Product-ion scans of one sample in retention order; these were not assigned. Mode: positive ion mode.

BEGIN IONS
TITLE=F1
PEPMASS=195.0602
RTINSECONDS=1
68.993 15
83.012 64
108.997 39
110.029 246
111.015 12
123.003 143
124.008 10
132.921 20
138.030 999
139.033 55
150.934 24
195.060 281
END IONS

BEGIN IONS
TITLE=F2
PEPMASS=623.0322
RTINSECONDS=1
331.939 79
351.948 62
353.943 46
393.960 163
413.967 120
415.963 109
455.980 136
457.978 46
475.988 177
477.984 340
540.003 829
541.004 91
558.015 318
623.032 999
END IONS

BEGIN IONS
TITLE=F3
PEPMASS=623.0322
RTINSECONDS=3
331.941 72
351.946 57
393.960 147
413.969 93
415.963 121
455.979 118
475.987 173
477.984 298
540.003 792
541.005 99
558.015 273
623.032 999
END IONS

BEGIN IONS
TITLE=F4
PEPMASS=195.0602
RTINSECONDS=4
68.994 11
83.012 64
108.998 38
110.029 235
111.014 13
111.032 11
123.004 138
132.921 24
138.030 999
139.032 56
150.934 29
195.060 287
END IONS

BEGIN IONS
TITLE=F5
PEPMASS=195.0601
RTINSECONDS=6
68.993 20
83.012 68
108.997 36
110.029 224
111.013 15
111.031 12
123.003 138
132.921 18
138.030 999
139.032 48
150.934 23
195.060 290
END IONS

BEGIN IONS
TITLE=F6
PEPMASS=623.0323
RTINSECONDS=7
289.925 40
331.940 101
351.947 80
353.942 46
393.962 167
413.967 101
415.964 136
455.981 142
457.979 45
475.988 190
477.983 314
540.003 834
541.005 97
558.013 293
623.032 999
END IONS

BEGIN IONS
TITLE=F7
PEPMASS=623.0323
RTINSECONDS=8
289.927 45
331.939 66
351.947 60
393.961 156
413.968 105
415.961 104
455.980 144
457.976 48
475.988 178
477.984 324
540.003 846
541.006 89
558.013 322
623.032 999
END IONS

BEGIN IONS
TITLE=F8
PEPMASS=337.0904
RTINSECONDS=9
98.931 131
101.908 194
116.943 188
119.920 113
134.962 96
138.030 148
152.971 89
179.931 78
193.040 71
195.060 999
196.066 74
197.947 312
215.963 191
257.958 74
258.953 97
274.959 88
292.968 357
337.093 214
END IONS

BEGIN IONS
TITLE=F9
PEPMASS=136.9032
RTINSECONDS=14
64.987 138
78.992 126
92.003 910
93.010 434
94.020 999
95.998 96
110.018 618
111.023 56
120.042 84
125.007 200
END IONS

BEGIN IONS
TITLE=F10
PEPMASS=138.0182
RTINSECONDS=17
64.985 23
77.985 59
78.991 69
92.003 241
93.012 129
94.020 521
95.022 41
96.000 156
107.030 118
110.019 135
111.019 24
120.042 35
125.008 85
136.001 49
138.018 999
END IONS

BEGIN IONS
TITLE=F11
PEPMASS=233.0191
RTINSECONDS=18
94.020 999
95.023 73
98.933 36
104.065 82
108.042 47
110.993 33
118.978 128
124.035 218
126.985 52
136.904 66
136.993 85
138.019 325
144.999 45
147.003 34
163.013 51
175.017 48
177.030 47
189.005 35
END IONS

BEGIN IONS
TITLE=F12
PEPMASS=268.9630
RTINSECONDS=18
94.020 24
98.015 44
112.044 25
120.041 34
130.059 41
138.019 999
138.055 117
139.021 123
141.031 131
146.082 51
159.019 27
160.005 35
165.070 104
183.083 130
202.027 24
210.096 86
211.083 679
212.088 79
END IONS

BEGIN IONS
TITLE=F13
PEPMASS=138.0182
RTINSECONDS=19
77.984 78
78.992 46
92.004 383
93.012 206
94.020 578
95.998 81
106.017 36
107.031 219
109.009 51
110.019 156
110.990 35
111.998 32
120.041 87
122.020 80
123.028 35
125.007 58
136.038 55
138.018 999
END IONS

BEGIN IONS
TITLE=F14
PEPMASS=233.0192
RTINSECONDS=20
94.019 56
95.999 134
100.068 56
100.965 45
107.029 57
108.038 93
110.028 559
118.980 97
124.037 999
125.040 99
126.016 100
138.019 71
144.998 81
162.071 96
173.037 54
174.046 64
204.079 43
207.098 64
END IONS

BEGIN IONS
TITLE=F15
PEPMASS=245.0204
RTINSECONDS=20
95.999 63
100.965 165
112.009 74
118.978 422
119.980 49
120.977 45
122.058 196
124.036 999
125.040 77
136.039 92
136.994 222
137.994 43
138.018 66
142.002 55
142.985 116
160.997 177
179.010 137
243.114 62
END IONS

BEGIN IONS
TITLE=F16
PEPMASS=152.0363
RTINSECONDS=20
80.001 60
92.003 232
93.012 70
94.022 83
106.022 134
107.031 233
108.001 92
108.036 124
109.011 105
110.018 168
120.041 333
121.047 84
122.020 171
123.027 73
125.009 198
134.022 89
138.019 63
152.036 999
END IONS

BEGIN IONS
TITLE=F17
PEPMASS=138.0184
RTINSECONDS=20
78.993 70
91.009 52
91.979 147
92.004 333
93.011 162
94.020 556
95.025 59
96.000 107
107.031 54
108.002 179
109.010 137
110.018 291
118.995 612
120.002 127
120.040 54
122.021 94
136.037 340
138.018 999
END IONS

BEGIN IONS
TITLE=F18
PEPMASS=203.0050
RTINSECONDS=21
98.999 143
100.964 460
101.966 102
102.962 54
107.030 71
110.963 120
118.979 999
119.980 134
120.977 200
126.018 66
132.043 285
133.051 59
134.057 61
136.993 700
137.995 85
138.991 95
143.034 186
159.017 66
END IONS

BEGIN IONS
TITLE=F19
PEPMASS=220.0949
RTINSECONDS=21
107.030 60
118.979 53
118.995 104
120.041 36
132.040 44
136.025 373
137.010 34
148.027 914
149.032 61
160.029 743
161.032 55
176.064 128
185.054 33
186.049 58
187.057 53
194.088 35
202.083 176
220.095 999
END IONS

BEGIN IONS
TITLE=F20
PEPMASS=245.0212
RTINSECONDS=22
100.964 658
102.963 80
112.009 190
118.979 999
119.981 149
120.977 166
122.056 76
124.037 412
136.039 102
136.992 677
137.995 179
138.990 138
141.010 77
142.001 92
142.984 128
144.999 108
160.997 327
179.011 305
END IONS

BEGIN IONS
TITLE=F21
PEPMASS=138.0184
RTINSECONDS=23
77.984 134
80.001 95
92.004 494
93.012 898
93.984 82
94.020 657
95.999 146
107.030 109
109.008 100
110.019 652
111.998 170
118.995 375
120.041 152
122.021 165
123.027 176
125.008 88
136.037 432
138.019 999
END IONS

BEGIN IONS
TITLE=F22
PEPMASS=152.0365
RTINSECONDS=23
80.000 119
92.004 38
95.998 22
106.022 45
107.029 29
108.002 65
108.039 24
109.010 999
110.016 88
120.041 26
122.021 59
125.008 30
126.017 24
134.022 37
134.995 23
136.038 29
150.058 110
152.037 187
END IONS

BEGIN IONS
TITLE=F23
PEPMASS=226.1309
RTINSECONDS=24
70.014 179
84.033 183
100.965 256
118.979 437
125.032 913
134.023 138
136.040 131
136.992 281
144.015 129
154.040 634
162.026 175
178.043 228
181.104 195
186.033 139
209.103 999
210.107 115
224.068 165
224.106 237
END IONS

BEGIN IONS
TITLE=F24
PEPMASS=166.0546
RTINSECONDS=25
92.003 224
94.019 246
106.022 203
107.030 999
108.002 778
109.010 383
118.980 158
120.041 798
121.048 216
122.021 680
123.029 716
124.035 140
126.016 120
136.039 141
148.040 146
151.029 292
164.074 194
166.055 839
END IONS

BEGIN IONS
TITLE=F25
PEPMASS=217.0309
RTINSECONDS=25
98.931 429
100.965 158
107.030 110
110.018 999
116.945 230
118.979 328
120.977 140
132.043 138
134.959 148
136.026 136
136.993 225
144.999 121
148.028 762
159.033 122
160.029 624
172.079 162
190.095 108
202.083 154
END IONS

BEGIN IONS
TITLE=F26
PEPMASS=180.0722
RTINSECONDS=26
92.004 198
93.012 270
96.000 194
107.030 368
108.002 210
120.041 459
121.047 165
122.020 229
123.029 320
134.022 367
136.039 999
137.047 277
151.029 300
162.059 157
164.037 352
178.057 230
178.093 166
180.073 885
END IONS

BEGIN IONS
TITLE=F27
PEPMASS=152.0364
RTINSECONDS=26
80.001 112
92.003 67
93.011 87
94.020 71
106.022 91
107.030 123
108.001 383
109.010 530
110.017 72
117.016 94
120.040 92
122.021 326
123.027 221
126.016 80
133.015 83
134.022 113
150.056 999
152.037 357
END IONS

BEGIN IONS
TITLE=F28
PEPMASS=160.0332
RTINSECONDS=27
80.984 368
98.052 290
98.932 249
100.964 245
108.002 277
117.978 999
117.997 377
118.978 654
129.001 340
133.039 368
134.023 270
135.013 271
136.993 287
142.983 221
146.979 220
147.015 979
148.994 525
158.122 267
END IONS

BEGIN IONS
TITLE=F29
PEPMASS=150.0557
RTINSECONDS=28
80.001 79
80.985 41
93.012 27
104.007 54
106.022 28
107.031 49
108.002 225
109.010 190
117.017 55
120.005 113
122.021 163
123.027 48
126.016 106
131.023 45
133.015 67
134.023 66
148.040 49
150.057 999
END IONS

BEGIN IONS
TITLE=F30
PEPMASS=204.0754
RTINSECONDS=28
107.030 330
108.002 50
125.009 52
132.043 85
134.023 55
144.045 185
146.061 42
148.041 35
158.064 251
159.070 72
160.033 50
174.061 32
176.077 31
178.057 56
186.063 102
187.069 83
202.060 56
204.076 999
END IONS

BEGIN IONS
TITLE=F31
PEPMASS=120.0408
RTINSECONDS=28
76.988 87
79.005 48
80.986 48
91.008 524
92.004 350
94.016 40
95.005 41
102.002 54
103.011 713
104.015 64
105.000 120
106.021 117
107.031 999
108.035 37
110.015 42
120.040 234
END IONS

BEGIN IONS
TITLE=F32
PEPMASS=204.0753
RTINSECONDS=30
107.030 335
108.002 44
125.009 55
132.042 81
134.022 61
144.045 190
145.047 39
146.060 38
148.041 34
158.063 238
159.070 70
160.038 42
174.060 34
178.056 67
186.062 119
187.071 98
202.061 107
204.076 999
END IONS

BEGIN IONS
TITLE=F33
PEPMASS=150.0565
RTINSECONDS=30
80.000 62
80.985 93
106.022 26
107.026 23
108.002 238
109.010 291
110.015 34
117.017 31
120.005 129
122.021 127
123.027 23
126.017 114
132.043 33
133.015 36
134.023 60
135.030 27
148.041 34
150.057 999
END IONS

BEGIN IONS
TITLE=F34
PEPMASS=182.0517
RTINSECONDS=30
96.000 82
107.030 139
108.002 424
109.010 281
120.041 87
122.020 204
123.029 205
135.056 71
136.039 999
136.992 60
137.044 120
138.019 60
139.027 109
151.029 233
164.039 159
180.073 245
180.109 77
182.052 186
END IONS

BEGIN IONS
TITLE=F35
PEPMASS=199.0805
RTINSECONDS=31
107.018 183
108.026 406
109.034 535
111.014 63
118.024 64
120.028 76
121.036 799
122.043 83
125.032 221
133.039 779
134.046 115
135.055 999
137.034 201
145.041 213
151.053 112
163.054 540
181.068 112
199.081 69
END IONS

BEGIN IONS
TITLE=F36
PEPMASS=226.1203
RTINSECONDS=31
70.014 148
83.997 133
96.036 278
98.052 326
108.002 105
124.073 297
125.032 215
134.024 127
136.039 122
152.073 246
165.059 155
178.055 237
180.071 110
208.107 117
209.103 133
224.067 102
224.104 110
226.121 999
END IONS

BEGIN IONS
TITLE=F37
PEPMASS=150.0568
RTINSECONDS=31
80.001 96
80.985 248
92.004 34
94.019 34
106.022 36
107.029 42
108.002 231
109.010 295
110.017 39
117.017 49
120.005 158
122.021 115
126.016 93
132.043 56
133.014 35
134.023 105
148.041 37
150.057 999
END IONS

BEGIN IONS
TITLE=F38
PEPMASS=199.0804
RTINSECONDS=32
107.018 185
108.026 440
109.034 637
110.040 71
111.014 78
120.028 87
121.037 804
122.042 112
125.032 298
133.038 698
134.045 125
135.055 999
136.058 80
137.035 223
145.041 237
151.054 116
163.054 593
181.068 150
END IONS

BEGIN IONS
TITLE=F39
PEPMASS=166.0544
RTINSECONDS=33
79.004 43
91.008 59
93.023 46
94.020 41
103.011 617
104.014 50
105.003 45
107.018 102
109.010 43
119.021 82
120.041 999
121.045 90
122.021 68
123.028 93
136.038 45
138.019 41
164.039 39
166.054 66
END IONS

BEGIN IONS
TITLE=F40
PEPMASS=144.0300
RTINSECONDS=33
68.981 57
79.004 76
80.001 55
83.997 999
84.999 85
86.013 46
94.020 64
96.035 139
97.041 49
98.054 59
117.017 53
118.980 83
124.034 128
125.040 67
128.009 44
131.022 69
132.032 113
142.050 226
END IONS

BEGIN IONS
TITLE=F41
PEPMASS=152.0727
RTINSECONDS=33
79.999 103
80.985 551
92.003 77
93.012 321
94.019 72
106.024 92
108.002 230
109.010 430
110.018 90
120.005 117
122.021 222
124.037 69
126.015 94
134.022 124
134.060 85
137.011 153
137.046 64
150.057 999
END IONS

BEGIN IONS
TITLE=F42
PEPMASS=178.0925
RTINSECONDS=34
92.004 99
106.022 63
107.030 639
108.038 257
120.041 575
121.048 126
122.021 52
123.029 75
125.007 46
132.043 571
133.015 105
133.049 141
134.023 80
134.059 66
136.038 72
146.025 48
146.061 76
178.093 999
END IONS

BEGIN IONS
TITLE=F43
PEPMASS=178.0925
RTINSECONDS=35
92.004 81
106.022 58
107.030 558
108.038 270
120.041 412
121.048 108
122.021 52
125.009 46
132.043 479
133.015 74
133.050 122
134.022 77
134.060 59
136.038 64
146.062 50
148.041 51
165.046 41
178.093 999
END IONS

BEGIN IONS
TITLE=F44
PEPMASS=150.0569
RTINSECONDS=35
80.001 74
80.985 186
92.003 137
93.012 758
94.018 71
106.022 184
107.030 79
108.002 185
109.010 178
110.018 54
119.020 75
122.021 174
126.015 61
132.043 204
133.047 57
134.022 114
148.077 85
150.057 999
END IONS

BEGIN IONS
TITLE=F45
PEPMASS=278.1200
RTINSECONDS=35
96.036 93
98.931 70
119.009 93
120.041 159
123.005 157
137.023 319
149.026 92
161.028 62
165.023 116
183.050 82
201.064 298
202.064 73
216.040 177
232.111 169
260.107 341
276.106 221
276.138 70
278.121 999
END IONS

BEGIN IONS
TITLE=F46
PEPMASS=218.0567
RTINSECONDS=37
98.932 40
107.030 50
131.035 42
132.043 178
144.045 128
146.061 144
148.029 51
151.028 95
158.062 40
160.031 57
172.044 77
174.061 121
175.032 37
188.043 172
189.049 34
190.058 131
216.077 128
218.057 999
END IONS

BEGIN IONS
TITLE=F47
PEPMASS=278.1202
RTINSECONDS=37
96.035 92
119.009 110
120.041 153
123.004 201
136.039 203
137.023 298
149.025 101
165.023 197
170.028 84
183.051 105
201.064 348
202.065 83
216.040 189
232.110 222
260.107 416
276.106 229
276.141 82
278.121 999
END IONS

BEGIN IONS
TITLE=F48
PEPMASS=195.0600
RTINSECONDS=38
83.012 59
95.999 28
107.030 22
108.998 34
110.029 238
114.014 20
122.021 21
123.003 127
123.029 20
124.010 33
134.022 22
136.038 47
138.030 999
139.032 61
149.012 18
150.057 40
178.056 22
195.060 289
END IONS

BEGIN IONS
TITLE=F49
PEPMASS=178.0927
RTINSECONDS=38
92.004 76
106.022 63
107.030 648
108.001 89
108.038 322
120.041 476
121.048 189
122.021 134
123.028 77
132.043 451
133.015 76
133.051 142
134.022 108
134.059 77
136.038 155
160.043 88
165.047 85
178.093 999
END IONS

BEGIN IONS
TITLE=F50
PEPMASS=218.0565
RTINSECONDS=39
98.932 68
107.031 46
120.041 55
131.035 56
132.043 203
144.045 118
146.024 47
146.062 169
148.032 49
151.029 116
160.033 58
164.039 46
172.046 71
174.061 133
188.041 126
190.057 144
216.077 150
218.056 999
END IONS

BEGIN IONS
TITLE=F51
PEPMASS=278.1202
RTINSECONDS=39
91.008 149
98.931 120
116.030 123
116.945 123
119.009 156
120.041 318
123.005 181
136.039 558
137.023 249
165.024 168
183.051 129
201.065 233
216.041 146
232.110 163
260.108 335
276.104 385
276.140 120
278.121 999
END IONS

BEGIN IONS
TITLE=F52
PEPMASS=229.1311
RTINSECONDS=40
70.014 999
83.996 154
84.033 131
91.007 116
96.001 109
107.030 237
122.046 110
125.030 112
136.040 219
137.033 158
137.073 107
142.089 163
144.046 160
149.039 132
159.058 146
163.053 133
181.066 217
186.061 130
END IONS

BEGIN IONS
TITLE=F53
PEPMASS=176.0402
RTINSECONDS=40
80.985 999
96.000 74
107.031 272
108.003 64
108.038 119
117.016 44
120.041 143
130.028 46
131.026 46
132.043 208
133.016 74
133.041 56
134.023 48
148.040 41
150.021 47
159.022 76
160.031 223
176.041 92
END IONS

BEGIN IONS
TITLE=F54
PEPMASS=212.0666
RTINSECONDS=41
86.997 117
108.001 130
109.011 118
122.021 168
126.016 999
133.039 131
134.024 167
136.039 284
148.042 100
152.036 244
154.092 112
164.040 114
166.055 151
170.048 130
192.073 117
210.088 196
210.121 103
212.065 164
END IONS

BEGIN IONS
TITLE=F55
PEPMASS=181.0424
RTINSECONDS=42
94.020 105
96.000 156
107.031 110
108.002 151
109.009 128
110.029 269
112.994 135
120.041 92
122.020 595
123.003 182
123.028 617
124.032 115
135.029 91
136.039 305
137.045 121
138.030 999
163.030 131
181.043 434
END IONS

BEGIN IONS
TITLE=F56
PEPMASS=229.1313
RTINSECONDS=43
70.013 999
83.996 517
95.013 136
107.030 231
108.038 167
125.030 133
137.023 262
137.070 191
142.086 253
144.046 174
145.041 148
149.036 220
158.062 190
181.067 391
185.080 135
186.062 133
202.060 165
229.133 178
END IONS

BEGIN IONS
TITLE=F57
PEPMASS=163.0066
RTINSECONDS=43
88.992 999
94.019 237
106.022 234
107.030 210
109.010 330
116.993 481
120.041 214
122.021 370
123.028 335
134.023 372
135.007 420
135.055 220
136.039 523
147.986 259
148.041 475
148.996 232
149.048 297
161.039 495
END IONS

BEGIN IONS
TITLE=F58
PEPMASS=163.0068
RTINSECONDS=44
88.992 999
107.029 97
116.993 276
120.041 117
121.049 82
122.020 173
123.029 108
133.013 105
133.039 74
134.023 238
135.006 352
136.039 259
147.034 96
147.987 155
148.040 202
148.993 74
149.049 214
161.040 312
END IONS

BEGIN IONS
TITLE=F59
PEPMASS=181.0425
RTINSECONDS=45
95.999 178
108.002 765
109.010 279
110.029 275
112.993 189
122.020 773
123.027 727
124.000 225
124.033 178
134.022 295
136.039 353
137.045 231
138.029 999
147.032 219
150.020 248
152.037 213
164.038 182
181.042 330
END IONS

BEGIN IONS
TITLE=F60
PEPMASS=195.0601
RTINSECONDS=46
68.993 11
83.013 52
107.029 15
108.997 41
110.030 213
111.014 14
122.021 12
123.004 127
135.055 15
136.038 26
138.030 999
139.033 55
148.041 14
150.022 11
150.057 25
150.935 11
193.070 12
195.060 280
END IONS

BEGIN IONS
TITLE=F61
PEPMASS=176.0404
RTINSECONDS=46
80.985 380
92.003 41
93.012 32
94.019 36
107.030 198
115.013 34
117.017 23
120.041 27
125.009 107
130.027 93
131.035 152
132.043 98
134.022 20
144.045 523
145.050 72
146.061 98
173.053 99
174.061 999
END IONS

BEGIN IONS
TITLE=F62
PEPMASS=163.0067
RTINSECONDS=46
88.992 999
107.030 80
108.002 97
116.993 382
120.004 102
120.040 121
122.020 153
123.029 92
133.039 156
134.023 174
135.007 309
136.040 239
145.040 84
147.035 88
147.986 111
148.041 117
149.049 118
161.038 459
END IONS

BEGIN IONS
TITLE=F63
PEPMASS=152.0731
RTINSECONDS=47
80.986 166
93.011 134
95.999 999
108.002 111
109.010 235
110.018 444
111.025 71
122.020 136
123.027 73
124.037 214
126.016 115
134.023 264
135.031 108
137.047 89
139.027 148
141.006 95
150.057 592
152.072 243
END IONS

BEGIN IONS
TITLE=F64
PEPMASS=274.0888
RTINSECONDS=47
138.029 91
158.062 32
170.029 38
195.061 189
213.052 35
214.063 38
215.069 54
216.039 165
226.025 46
228.079 44
230.056 46
242.058 41
244.038 137
258.054 56
259.063 829
260.068 125
272.109 72
274.089 999
END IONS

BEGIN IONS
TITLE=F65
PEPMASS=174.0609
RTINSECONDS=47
80.985 100
91.007 17
92.004 34
93.011 38
94.020 48
106.023 15
107.030 166
115.014 23
117.018 11
120.042 12
125.008 84
130.027 85
131.035 118
132.042 73
144.045 449
145.050 52
146.061 94
174.061 999
END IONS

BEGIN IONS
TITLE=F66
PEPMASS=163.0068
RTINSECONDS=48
62.971 83
79.005 69
88.992 999
106.023 78
116.994 244
118.023 65
120.041 99
122.021 201
123.029 112
133.015 67
133.040 113
134.023 228
135.007 269
136.039 163
146.026 92
148.040 213
161.039 296
163.009 69
END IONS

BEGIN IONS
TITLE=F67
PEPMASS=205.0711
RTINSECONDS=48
91.008 82
115.013 207
117.018 159
118.025 999
119.028 78
127.000 356
130.027 208
132.043 350
142.029 233
143.037 515
144.045 479
145.046 59
146.025 950
147.028 89
159.059 202
160.043 71
170.029 183
188.042 166
END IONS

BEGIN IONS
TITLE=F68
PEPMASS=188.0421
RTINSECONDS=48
91.008 184
115.014 382
116.019 78
117.018 195
118.025 999
119.028 102
127.000 42
132.044 61
133.015 44
142.029 264
143.037 837
144.045 371
145.050 50
146.025 391
147.033 56
155.029 53
170.029 133
188.043 57
END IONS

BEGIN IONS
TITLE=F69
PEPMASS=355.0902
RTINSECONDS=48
88.992 12
107.006 10
116.993 42
127.001 14
135.007 154
136.010 17
144.993 119
145.996 11
163.007 999
164.010 86
END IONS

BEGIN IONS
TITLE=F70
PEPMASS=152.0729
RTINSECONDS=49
80.985 89
93.012 65
94.021 53
95.999 999
97.003 58
106.022 64
107.029 49
108.001 53
109.010 178
110.018 165
122.020 122
124.036 120
134.024 152
135.029 52
137.047 51
139.026 62
150.057 296
152.073 154
END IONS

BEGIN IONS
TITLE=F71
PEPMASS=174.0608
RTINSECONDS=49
80.985 81
92.004 37
93.011 30
94.020 38
105.027 13
106.023 18
107.031 166
115.014 20
117.018 15
125.008 92
130.027 82
131.035 124
132.043 74
144.045 453
145.050 49
146.061 92
148.040 13
174.061 999
END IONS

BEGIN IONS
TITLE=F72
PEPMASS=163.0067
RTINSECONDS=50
88.992 999
89.995 96
94.020 100
107.008 89
116.993 316
118.024 99
122.021 140
123.028 92
131.035 108
133.016 102
133.043 113
134.022 125
135.007 278
136.039 124
145.040 99
146.026 111
148.041 124
161.040 304
END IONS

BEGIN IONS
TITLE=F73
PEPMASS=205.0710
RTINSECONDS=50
91.008 117
108.012 95
115.013 229
117.019 171
118.025 998
127.001 739
130.027 193
132.043 416
142.029 250
143.037 519
144.045 539
146.025 999
148.042 85
159.060 228
160.043 106
162.059 85
170.029 199
188.043 181
END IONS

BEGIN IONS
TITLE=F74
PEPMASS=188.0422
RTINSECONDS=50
91.009 260
105.986 80
115.013 436
116.017 85
117.017 233
118.025 999
130.027 77
133.014 83
142.029 255
143.037 738
144.045 453
145.046 86
146.026 305
160.043 183
160.080 87
170.030 136
172.045 133
188.042 397
END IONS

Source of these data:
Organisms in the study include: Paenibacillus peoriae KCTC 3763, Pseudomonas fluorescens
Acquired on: impact HD
Time: day 0
Material: ground coffee culture extract
Extract: 50% methanol in water
Study: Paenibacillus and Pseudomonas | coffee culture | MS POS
